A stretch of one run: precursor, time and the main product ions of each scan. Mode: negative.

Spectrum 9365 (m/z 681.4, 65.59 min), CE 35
{501.4, 100}  {637.6, 4}

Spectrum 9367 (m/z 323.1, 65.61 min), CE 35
{161.1, 100}  {233.1, 91}  {305.1, 58}  {112.9, 34}  {143.0, 28}  {221.0, 18}  {178.9, 18}  {100.9, 18}  {235.1, 14}  {125.0, 11}  {277.1, 10}  {275.3, 9}  {203.0, 9}  {279.2, 9}  {160.4, 9}  {293.1, 8}  {263.1, 8}  {155.0, 7}

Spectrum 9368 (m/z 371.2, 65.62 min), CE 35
{309.3, 100}  {310.3, 96}  {328.3, 48}  {327.2, 40}  {284.3, 10}  {283.3, 10}  {299.4, 7}  {300.3, 5}  {353.5, 4}  {354.4, 3}  {326.2, 3}

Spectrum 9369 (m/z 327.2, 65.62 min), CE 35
{283.3, 100}  {309.3, 7}

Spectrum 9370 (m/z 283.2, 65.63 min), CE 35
{237.3, 100}  {265.2, 54}  {255.2, 17}  {239.1, 9}  {209.2, 8}  {247.3, 5}  {255.9, 5}  {263.3, 4}

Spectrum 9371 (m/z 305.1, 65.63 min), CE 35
{286.3, 100}  {287.2, 84}  {143.0, 64}  {160.9, 36}  {275.0, 36}  {261.1, 36}  {113.0, 31}  {124.9, 25}  {215.1, 17}  {167.1, 17}  {197.1, 15}  {100.9, 13}  {126.9, 12}  {179.0, 11}  {245.0, 9}  {140.9, 9}  {268.6, 9}  {233.2, 8}

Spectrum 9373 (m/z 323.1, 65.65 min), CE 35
{160.9, 100}  {233.1, 97}  {305.2, 57}  {113.0, 39}  {142.9, 29}  {100.9, 27}  {221.1, 19}  {179.0, 17}  {203.1, 11}  {275.2, 9}  {235.0, 8}  {119.0, 8}  {130.9, 7}  {263.2, 7}  {277.1, 6}  {125.0, 6}  {279.1, 6}  {155.0, 6}

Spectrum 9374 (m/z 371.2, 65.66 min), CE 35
{310.3, 100}  {309.3, 68}  {328.3, 40}  {327.3, 23}  {284.4, 10}  {300.4, 7}  {283.3, 4}  {326.2, 4}  {354.3, 3}  {353.5, 3}

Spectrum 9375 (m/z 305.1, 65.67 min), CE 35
{287.2, 100}  {143.1, 79}  {286.3, 61}  {112.9, 26}  {179.0, 23}  {261.1, 20}  {215.0, 19}  {124.9, 18}  {166.9, 17}  {161.1, 17}  {127.0, 16}  {277.1, 14}  {101.0, 13}  {275.1, 12}  {251.3, 10}  {159.1, 9}  {155.0, 9}  {227.1, 9}

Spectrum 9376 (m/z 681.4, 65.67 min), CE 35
{501.4, 100}  {503.6, 4}  {339.3, 3}

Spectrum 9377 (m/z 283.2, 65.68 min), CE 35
{237.2, 100}  {265.2, 58}  {239.3, 16}  {255.1, 11}  {247.1, 9}  {209.3, 6}  {263.4, 4}  {267.4, 3}  {221.1, 3}  {238.6, 3}

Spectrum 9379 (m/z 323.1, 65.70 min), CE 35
{161.0, 100}  {233.1, 80}  {305.1, 59}  {113.0, 37}  {142.9, 29}  {101.0, 25}  {203.0, 24}  {221.0, 21}  {179.0, 18}  {125.0, 8}  {118.9, 7}  {166.9, 6}  {277.2, 5}  {275.2, 5}  {94.9, 4}  {131.0, 4}  {129.0, 4}  {262.9, 4}

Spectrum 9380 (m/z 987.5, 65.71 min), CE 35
{960.6, 100}  {806.7, 98}  {804.0, 96}  {932.0, 88}  {931.0, 56}  {835.7, 43}  {969.5, 36}  {899.0, 27}  {970.3, 23}

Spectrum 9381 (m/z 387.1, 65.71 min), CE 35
{341.1, 100}  {369.2, 58}  {343.2, 15}  {351.2, 10}  {179.0, 6}  {329.3, 5}  {281.0, 5}  {359.3, 4}  {325.3, 4}  {289.3, 3}  {322.5, 3}

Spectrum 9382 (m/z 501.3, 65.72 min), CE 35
{439.4, 100}  {483.3, 72}  {429.4, 14}  {471.5, 12}  {385.4, 10}  {353.2, 8}  {453.4, 7}  {421.4, 4}

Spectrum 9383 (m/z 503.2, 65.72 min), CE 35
{440.5, 100}  {484.3, 75}  {485.4, 72}  {441.5, 24}  {457.3, 14}  {323.1, 14}  {459.6, 10}  {354.3, 9}  {221.1, 9}  {179.0, 9}  {472.3, 8}  {413.3, 7}  {430.3, 7}  {385.5, 6}  {405.1, 5}  {456.2, 5}  {386.3, 5}  {453.5, 4}

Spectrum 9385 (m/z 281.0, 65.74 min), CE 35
{237.2, 100}  {263.1, 55}  {218.8, 26}  {265.3, 18}  {264.6, 15}  {113.0, 11}  {250.2, 11}  {139.2, 11}  {130.8, 10}  {223.1, 9}  {236.2, 9}  {225.2, 8}  {96.9, 8}  {239.3, 8}  {221.1, 7}  {195.1, 7}  {161.2, 6}  {173.1, 6}

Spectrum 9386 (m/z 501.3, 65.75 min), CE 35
{439.4, 100}  {483.4, 72}  {429.4, 14}  {385.4, 8}  {471.4, 8}  {353.4, 7}  {421.4, 7}  {457.4, 5}  {383.5, 4}

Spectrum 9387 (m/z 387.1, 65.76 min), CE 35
{341.1, 100}  {369.3, 31}  {368.4, 6}  {342.6, 5}  {371.1, 5}  {351.2, 5}  {307.2, 4}

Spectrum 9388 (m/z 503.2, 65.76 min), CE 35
{440.5, 100}  {484.3, 84}  {485.4, 74}  {323.2, 33}  {441.4, 28}  {459.4, 15}  {161.0, 13}  {179.1, 12}  {430.2, 9}  {472.5, 8}  {453.4, 8}  {386.4, 8}  {458.5, 7}  {341.2, 7}  {467.2, 6}  {354.3, 5}  {473.5, 5}  {385.5, 5}

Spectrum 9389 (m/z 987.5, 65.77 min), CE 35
{969.3, 100}  {792.9, 45}  {809.1, 20}

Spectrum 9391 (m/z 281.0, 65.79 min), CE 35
{237.2, 100}  {263.0, 79}  {265.1, 48}  {235.1, 22}  {219.1, 18}  {253.2, 17}  {183.0, 15}  {118.9, 14}  {223.2, 13}  {96.8, 10}  {142.9, 8}  {191.0, 8}  {100.9, 7}  {207.3, 7}  {113.1, 7}  {281.0, 6}  {192.3, 6}  {161.3, 5}

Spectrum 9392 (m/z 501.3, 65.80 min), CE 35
{439.4, 100}  {483.4, 69}  {429.3, 13}  {353.3, 11}  {421.4, 7}  {457.4, 6}  {385.4, 5}  {453.4, 3}

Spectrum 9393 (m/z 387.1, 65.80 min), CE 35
{341.2, 100}  {369.4, 33}  {368.3, 15}  {343.1, 10}  {307.3, 8}  {351.2, 8}  {322.9, 7}  {371.5, 5}  {353.2, 4}  {358.9, 4}  {325.3, 3}

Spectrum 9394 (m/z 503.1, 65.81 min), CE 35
{440.4, 100}  {485.3, 88}  {484.4, 77}  {441.5, 29}  {323.1, 20}  {430.2, 16}  {457.0, 13}  {220.9, 12}  {453.4, 10}  {458.7, 8}  {340.7, 7}  {422.3, 7}  {161.0, 7}  {386.4, 7}  {439.8, 7}  {179.1, 7}  {387.2, 6}  {414.4, 6}

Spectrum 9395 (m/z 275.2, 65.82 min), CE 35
{257.2, 100}  {259.2, 3}

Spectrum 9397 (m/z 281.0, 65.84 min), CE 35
{237.2, 100}  {263.1, 84}  {265.2, 31}  {178.7, 10}  {235.2, 9}  {191.1, 7}  {219.1, 6}  {138.0, 6}  {183.0, 6}  {112.9, 5}  {247.2, 5}  {209.1, 5}  {155.1, 5}  {205.1, 5}  {281.1, 5}  {207.3, 4}  {233.4, 4}  {254.3, 4}

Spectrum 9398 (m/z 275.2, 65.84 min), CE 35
{257.2, 100}

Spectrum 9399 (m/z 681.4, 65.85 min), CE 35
{503.6, 100}  {502.9, 16}  {637.1, 12}  {639.8, 11}  {593.2, 8}  {621.9, 6}  {647.3, 5}  {501.7, 4}  {664.8, 4}  {523.2, 4}  {662.3, 4}  {587.5, 3}

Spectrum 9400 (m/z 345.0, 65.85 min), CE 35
{281.0, 100}  {327.2, 34}  {330.1, 15}  {309.3, 5}  {287.3, 5}  {299.2, 4}  {300.7, 4}  {283.3, 3}

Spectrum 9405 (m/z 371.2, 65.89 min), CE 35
{309.3, 100}  {327.3, 36}  {325.3, 35}  {353.3, 21}  {299.3, 9}  {283.4, 8}  {323.2, 6}

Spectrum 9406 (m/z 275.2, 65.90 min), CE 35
{257.2, 100}

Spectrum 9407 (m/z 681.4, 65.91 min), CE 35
{503.5, 100}  {502.5, 9}  {637.2, 3}

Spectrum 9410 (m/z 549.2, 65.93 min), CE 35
{503.3, 100}  {505.2, 6}  {527.6, 6}  {476.3, 4}  {475.0, 3}  {530.9, 3}  {529.5, 3}  {325.5, 3}

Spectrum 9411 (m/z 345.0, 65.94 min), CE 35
{281.1, 100}  {327.3, 20}  {330.2, 11}  {299.2, 8}  {326.3, 5}  {300.9, 4}  {309.3, 3}

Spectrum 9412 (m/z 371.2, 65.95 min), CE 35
{309.4, 100}  {327.3, 50}  {325.3, 50}  {353.3, 40}  {283.4, 10}  {323.2, 8}  {299.4, 7}  {201.2, 6}  {324.6, 4}

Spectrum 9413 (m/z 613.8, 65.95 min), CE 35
{577.4, 100}  {569.2, 82}  {567.2, 81}  {433.4, 60}  {467.1, 46}  {595.5, 45}  {516.9, 40}  {453.3, 33}  {289.1, 30}  {545.2, 26}  {455.5, 21}  {495.3, 20}  {223.1, 20}  {583.6, 18}  {469.1, 17}  {581.3, 17}  {300.2, 17}  {554.8, 15}

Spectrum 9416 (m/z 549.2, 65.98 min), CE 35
{503.2, 100}  {486.5, 8}  {374.0, 7}  {524.0, 5}  {440.9, 4}  {534.3, 4}  {351.2, 3}  {280.0, 3}  {518.5, 3}  {515.7, 3}

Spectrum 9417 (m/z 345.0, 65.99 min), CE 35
{281.0, 100}  {327.3, 18}  {330.1, 7}  {301.2, 5}  {309.4, 4}  {299.1, 3}  {265.3, 3}

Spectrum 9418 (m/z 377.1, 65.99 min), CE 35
{179.0, 100}  {341.1, 48}  {161.1, 43}  {359.2, 34}  {358.3, 23}  {333.1, 11}  {281.1, 11}  {349.2, 9}  {357.4, 8}  {323.4, 7}  {143.1, 7}  {317.0, 7}  {262.8, 6}  {344.4, 6}  {251.2, 6}  {112.5, 5}  {220.9, 5}  {315.3, 5}

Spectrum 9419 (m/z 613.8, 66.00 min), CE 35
{595.3, 100}  {437.2, 33}  {466.2, 28}  {511.6, 28}  {417.6, 26}  {569.2, 22}  {596.2, 20}  {363.3, 20}  {502.5, 20}  {594.1, 19}  {600.7, 19}  {575.3, 17}  {568.0, 16}  {487.1, 15}  {414.6, 12}  {357.4, 9}  {570.5, 9}  {559.6, 8}

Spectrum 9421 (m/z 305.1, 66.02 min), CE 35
{143.0, 100}  {287.2, 84}  {286.2, 82}  {161.1, 50}  {261.0, 29}  {275.1, 27}  {126.9, 24}  {125.0, 23}  {113.0, 22}  {215.1, 22}  {179.0, 21}  {100.9, 20}  {259.2, 16}  {140.9, 14}  {197.0, 11}  {89.0, 10}  {233.2, 10}  {245.1, 10}

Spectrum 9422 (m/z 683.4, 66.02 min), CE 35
{503.4, 100}  {637.0, 6}  {654.5, 4}  {340.8, 4}  {501.5, 4}  {573.6, 4}

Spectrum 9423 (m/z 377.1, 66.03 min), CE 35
{179.0, 100}  {341.2, 71}  {358.4, 53}  {161.0, 42}  {331.3, 32}  {359.4, 32}  {333.2, 26}  {262.8, 24}  {280.8, 12}  {250.5, 12}  {323.0, 12}  {305.0, 11}  {257.1, 10}  {233.3, 9}  {112.9, 9}  {235.0, 9}  {215.2, 8}  {184.8, 8}

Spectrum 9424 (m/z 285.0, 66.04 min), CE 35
{267.2, 100}  {241.1, 99}  {257.2, 16}  {150.9, 14}  {169.0, 10}  {223.2, 10}  {285.0, 9}  {269.3, 8}  {239.2, 8}  {225.3, 8}  {213.2, 8}  {107.0, 7}  {266.5, 7}  {243.2, 7}  {175.5, 5}  {238.5, 5}  {168.0, 5}  {215.1, 5}

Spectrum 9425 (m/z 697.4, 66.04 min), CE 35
{517.5, 100}  {651.0, 7}

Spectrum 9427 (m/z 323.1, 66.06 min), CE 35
{161.0, 100}  {233.1, 66}  {305.2, 41}  {112.9, 25}  {143.0, 23}  {101.0, 18}  {221.0, 15}  {179.0, 14}  {203.0, 12}  {279.2, 8}  {125.0, 7}  {235.1, 6}  {118.8, 5}  {275.1, 5}  {167.0, 5}  {263.1, 5}  {245.2, 5}  {130.8, 4}

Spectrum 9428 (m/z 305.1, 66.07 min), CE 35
{286.2, 100}  {287.1, 97}  {142.9, 58}  {124.9, 29}  {215.0, 27}  {127.0, 23}  {261.1, 22}  {113.1, 20}  {179.0, 20}  {277.2, 20}  {197.2, 19}  {161.0, 17}  {245.0, 16}  {275.2, 15}  {101.0, 14}  {243.1, 12}  {233.1, 10}  {285.3, 8}

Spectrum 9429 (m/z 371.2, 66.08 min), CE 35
{309.2, 100}  {325.2, 51}  {327.2, 49}  {353.2, 40}  {283.3, 13}  {201.1, 7}  {323.1, 5}  {324.0, 4}  {335.2, 4}  {297.1, 3}  {299.4, 3}

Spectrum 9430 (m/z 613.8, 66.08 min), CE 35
{596.0, 100}  {385.4, 60}  {566.9, 46}  {524.1, 42}  {517.5, 33}  {333.3, 32}  {440.3, 32}  {451.4, 30}  {488.4, 24}  {542.9, 23}  {478.1, 23}  {466.5, 22}  {541.7, 19}  {178.9, 18}  {281.1, 18}  {284.8, 17}  {446.5, 17}  {585.8, 17}

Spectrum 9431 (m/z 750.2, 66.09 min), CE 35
{493.6, 100}  {704.0, 67}  {660.6, 46}  {654.2, 41}  {671.3, 38}  {650.4, 36}  {648.3, 33}  {639.4, 31}  {728.6, 30}  {463.5, 28}  {676.0, 28}  {389.2, 28}  {714.1, 20}  {705.6, 16}  {366.3, 14}  {704.8, 12}  {690.3, 11}

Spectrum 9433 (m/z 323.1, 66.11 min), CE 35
{161.0, 100}  {233.1, 67}  {305.1, 56}  {100.9, 24}  {113.0, 23}  {221.0, 19}  {143.0, 19}  {203.1, 12}  {178.9, 12}  {235.1, 9}  {275.2, 6}  {118.9, 6}  {263.0, 5}  {277.1, 5}  {130.8, 4}  {279.1, 4}  {167.0, 4}  {125.0, 4}

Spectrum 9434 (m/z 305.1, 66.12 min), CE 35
{287.2, 100}  {286.3, 96}  {142.9, 72}  {160.9, 34}  {112.9, 28}  {179.0, 26}  {215.1, 25}  {261.1, 22}  {269.4, 22}  {97.0, 21}  {125.0, 20}  {245.1, 18}  {197.1, 18}  {141.1, 11}  {101.0, 11}  {275.1, 11}  {167.0, 9}  {174.9, 9}

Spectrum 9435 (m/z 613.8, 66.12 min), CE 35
{504.7, 100}  {569.5, 74}  {322.9, 72}  {567.4, 65}  {595.2, 59}  {478.4, 58}  {297.2, 53}  {578.0, 52}  {423.9, 41}  {485.3, 41}  {577.0, 39}  {425.3, 38}  {517.3, 35}  {433.2, 32}  {320.1, 32}  {539.1, 31}  {572.4, 28}  {593.7, 28}

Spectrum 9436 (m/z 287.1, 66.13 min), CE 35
{269.2, 100}  {243.2, 72}  {125.0, 48}  {241.1, 24}  {227.0, 20}  {268.4, 19}  {167.0, 17}  {143.0, 14}  {113.0, 14}  {259.2, 13}  {161.0, 13}  {267.3, 12}  {239.3, 10}  {272.1, 9}  {225.2, 8}  {179.0, 8}  {100.8, 7}  {251.3, 7}

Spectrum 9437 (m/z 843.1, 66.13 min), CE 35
{680.3, 100}  {771.5, 93}  {795.0, 70}  {824.4, 54}  {685.3, 44}  {671.5, 37}  {754.2, 35}  {652.3, 28}  {466.2, 28}  {430.2, 28}  {663.1, 25}  {641.4, 25}  {768.3, 24}  {539.2, 19}  {798.2, 19}  {483.6, 18}  {746.5, 15}  {825.4, 15}

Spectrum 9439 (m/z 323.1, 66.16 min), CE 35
{161.0, 100}  {233.0, 91}  {305.1, 39}  {142.9, 30}  {113.0, 29}  {101.0, 16}  {235.2, 13}  {221.0, 13}  {179.0, 12}  {203.0, 11}  {119.0, 8}  {125.0, 8}  {293.2, 7}  {130.9, 6}  {167.0, 5}  {277.2, 4}  {275.1, 4}  {215.1, 4}

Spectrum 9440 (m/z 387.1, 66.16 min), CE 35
{341.1, 100}  {369.2, 28}  {351.1, 12}  {370.3, 6}  {179.0, 5}  {368.2, 5}  {327.1, 5}  {359.1, 5}  {322.8, 4}  {263.1, 4}  {267.4, 4}  {342.8, 4}  {315.0, 3}  {295.2, 3}

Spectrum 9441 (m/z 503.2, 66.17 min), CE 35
{441.4, 100}  {323.2, 64}  {409.5, 49}  {485.6, 47}  {484.9, 28}  {458.7, 27}  {457.4, 26}  {454.6, 20}  {179.0, 20}  {161.0, 20}  {341.2, 17}  {453.3, 16}  {459.4, 16}  {221.1, 14}  {289.1, 11}  {383.3, 10}  {430.4, 9}  {427.5, 9}

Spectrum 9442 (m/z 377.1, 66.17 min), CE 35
{341.1, 100}  {179.0, 52}  {333.2, 51}  {263.0, 46}  {331.1, 38}  {161.0, 38}  {358.5, 30}  {315.2, 20}  {359.4, 16}  {357.5, 11}  {281.1, 9}  {330.1, 9}  {343.2, 6}  {309.2, 6}  {250.6, 6}  {339.4, 6}  {287.1, 6}  {233.0, 5}

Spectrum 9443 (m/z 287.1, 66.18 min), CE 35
{269.2, 100}  {125.0, 68}  {243.1, 43}  {241.3, 37}  {179.0, 27}  {161.0, 20}  {143.1, 19}  {227.3, 13}  {259.1, 11}  {169.0, 9}  {257.1, 9}  {209.0, 9}  {245.3, 7}  {266.9, 7}  {272.3, 7}  {112.9, 7}  {199.2, 7}  {197.0, 6}

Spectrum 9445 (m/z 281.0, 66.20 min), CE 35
{237.1, 100}  {263.2, 76}  {265.2, 40}  {234.9, 13}  {266.2, 12}  {219.1, 12}  {193.0, 12}  {236.5, 12}  {221.1, 11}  {191.5, 9}  {109.1, 9}  {281.0, 8}  {100.8, 6}  {182.9, 6}  {251.1, 6}  {179.2, 6}  {96.9, 5}  {209.7, 5}

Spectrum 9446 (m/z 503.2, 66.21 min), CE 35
{323.1, 100}  {441.4, 90}  {484.7, 71}  {457.4, 38}  {472.6, 37}  {409.5, 30}  {485.5, 28}  {453.4, 20}  {179.1, 18}  {467.3, 18}  {161.0, 16}  {454.5, 15}  {473.4, 14}  {459.2, 14}  {263.0, 12}  {443.1, 12}  {341.0, 9}  {421.4, 9}

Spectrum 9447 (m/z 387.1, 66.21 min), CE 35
{341.2, 100}  {369.2, 52}  {368.4, 15}  {340.5, 14}  {343.3, 12}  {323.0, 9}  {324.5, 6}  {371.2, 5}  {299.0, 5}  {303.4, 4}  {342.6, 4}  {161.1, 3}

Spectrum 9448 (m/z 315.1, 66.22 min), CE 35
{300.1, 100}  {297.2, 67}  {191.0, 6}  {121.0, 5}  {271.2, 4}  {135.0, 4}  {192.0, 4}

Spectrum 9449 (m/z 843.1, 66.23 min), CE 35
{751.0, 100}  {796.2, 69}  {826.3, 66}  {293.3, 61}  {501.5, 57}  {653.2, 54}  {824.8, 40}  {528.4, 39}  {788.1, 24}  {614.0, 22}  {694.2, 21}  {707.3, 19}  {511.6, 19}  {483.2, 16}  {327.4, 15}  {812.4, 14}  {443.4, 11}  {756.5, 10}

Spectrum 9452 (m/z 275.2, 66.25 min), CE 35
{257.2, 100}  {259.2, 4}

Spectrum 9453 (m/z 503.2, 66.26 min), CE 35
{441.4, 100}  {323.2, 65}  {454.4, 61}  {341.2, 46}  {459.3, 42}  {485.3, 41}  {421.3, 30}  {457.2, 28}  {179.0, 26}  {160.9, 26}  {472.5, 23}  {443.2, 20}  {409.4, 18}  {458.1, 17}  {484.4, 15}  {453.3, 15}  {440.4, 14}  {455.4, 12}

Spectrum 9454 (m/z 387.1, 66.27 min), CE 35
{341.1, 100}  {369.5, 20}  {368.9, 16}  {343.1, 7}  {351.3, 6}  {325.3, 6}  {357.2, 4}  {178.9, 3}  {327.4, 3}

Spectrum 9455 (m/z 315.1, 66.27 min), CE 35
{300.1, 100}  {297.1, 80}  {191.0, 7}  {135.1, 6}  {301.1, 6}  {192.2, 5}  {271.2, 4}  {269.2, 3}  {121.0, 3}

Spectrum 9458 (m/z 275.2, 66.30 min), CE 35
{257.2, 100}

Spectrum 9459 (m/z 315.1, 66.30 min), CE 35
{297.1, 100}  {300.0, 91}  {135.1, 8}  {191.1, 7}  {192.1, 6}  {271.3, 6}  {121.0, 5}  {301.1, 4}  {269.2, 3}

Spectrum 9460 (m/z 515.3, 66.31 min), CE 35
{453.4, 100}  {409.3, 89}  {471.6, 29}  {425.4, 17}  {497.4, 16}  {457.0, 4}  {418.1, 4}  {498.1, 4}

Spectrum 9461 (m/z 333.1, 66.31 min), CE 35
{315.2, 100}  {287.1, 24}  {297.3, 10}  {271.4, 10}  {255.2, 9}  {299.3, 3}

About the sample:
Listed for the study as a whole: food metagenome, blank sample
MS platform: LTQ-FT (Thermo Fisher Scientific)
Sample: food: Honey; organism: food metagenome
Title: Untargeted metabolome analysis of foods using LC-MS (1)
